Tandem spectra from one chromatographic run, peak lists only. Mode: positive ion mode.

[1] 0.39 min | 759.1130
```
623.0306:189
622.0295:999
540.0103:42
477.9881:27
138.0909:253
122.0674:23
121.0652:413
103.0534:21
```

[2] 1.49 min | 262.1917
```
262.1933:999
190.1478:55
189.1376:69
188.0741:54
176.1265:51
170.0609:120
120.0811:511
```

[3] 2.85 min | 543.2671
```
522.2664:35
511.1969:44
510.1972:145
482.2023:74
440.1594:36
439.1576:183
393.2234:45
337.2073:48
336.2031:193
324.1302:60
306.1206:35
292.2123:39
280.1377:173
279.1349:999
237.1353:36
233.1301:34
195.0886:152
182.0825:39
111.0727:33
110.0720:336
72.0818:45
70.0660:189
```

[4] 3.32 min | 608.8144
```
607.2809:22
606.2802:43
605.2751:51
487.2318:39
486.2321:87
458.2343:22
416.2228:30
374.1831:22
373.6765:26
358.1984:32
311.1529:31
269.1257:43
247.1156:23
246.1175:124
245.1133:999
201.0872:32
183.1508:37
136.0754:47
129.1024:42
112.0871:27
86.0975:42
70.0651:66
```

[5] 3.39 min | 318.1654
```
283.1076:413
277.0915:394
256.0904:433
255.1139:549
241.0970:999
240.0872:450
229.0992:311
227.1204:314
226.0764:830
213.1031:268
212.0997:331
199.0978:268
177.1130:357
170.0611:384
160.0761:291
136.0768:546
129.1046:334
120.0818:367
```

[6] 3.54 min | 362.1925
```
362.1936:999
249.1046:117
226.0914:128
211.1228:109
177.1088:146
170.0593:137
159.0938:117
136.0766:159
133.0859:533
131.0704:208
129.1022:186
89.0598:415
```

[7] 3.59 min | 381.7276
```
359.6863:71
359.1859:76
331.1708:80
321.1259:85
277.0992:89
261.1332:59
260.1278:342
233.0705:125
221.1423:52
218.1000:70
205.0928:55
196.0880:56
189.0439:127
177.1131:392
145.0164:84
144.0772:189
134.0901:72
133.0865:752
131.0706:69
124.0819:50
89.0602:999
73.0313:67
```

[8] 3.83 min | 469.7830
```
468.2508:96
346.1823:44
345.1789:361
344.1757:999
343.1702:144
287.1689:20
286.1624:59
285.1641:171
271.1437:39
221.1389:33
177.1138:122
166.0911:37
156.0777:56
144.0788:79
133.0869:247
129.1037:21
110.0731:40
102.0683:20
89.0608:250
87.0459:25
80.0560:21
```

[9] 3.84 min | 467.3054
```
346.1832:24
345.1798:208
344.1763:999
343.1687:168
286.1644:29
285.1625:179
271.1464:25
133.0871:32
89.0607:21
```

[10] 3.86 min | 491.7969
```
481.2709:29
419.2275:29
265.1650:78
262.1255:30
221.1408:105
178.1183:55
177.1140:523
166.0916:143
155.1011:42
146.0954:54
144.0785:359
134.0893:61
133.0873:999
129.1052:29
124.0814:79
120.0821:34
102.0683:86
90.0647:30
89.0609:667
87.0446:34
80.0553:63
73.0297:33
```

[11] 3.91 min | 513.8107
```
491.2657:47
391.1936:46
331.1784:46
287.1508:45
233.0727:47
229.1569:77
221.1417:185
188.1056:59
178.1189:53
177.1137:591
166.0911:215
155.1009:64
146.0944:45
144.0782:448
134.0902:68
133.0876:999
131.0736:53
124.0816:126
102.0689:132
89.0608:875
87.0458:79
80.0556:57
```

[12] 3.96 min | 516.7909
```
516.7914:221
420.1460:61
373.1895:51
195.1220:51
177.1144:321
166.0919:73
159.0943:61
155.1024:74
146.0954:84
136.0763:64
134.0913:118
133.0872:914
131.0688:52
129.1024:123
124.0823:441
120.0774:80
102.0682:365
89.0614:999
87.0459:66
86.0987:55
80.0564:131
73.0296:125
```

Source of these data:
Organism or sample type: Homo sapiens
Instrument: maXis
Preparation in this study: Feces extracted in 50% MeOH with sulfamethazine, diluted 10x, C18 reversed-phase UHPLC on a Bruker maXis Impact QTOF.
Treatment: with buffer
Method: C18 RP-UHPLC, Bruker maXis Impact
Clinical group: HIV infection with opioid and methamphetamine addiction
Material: feces
Extract: 50% methanol
Dataset: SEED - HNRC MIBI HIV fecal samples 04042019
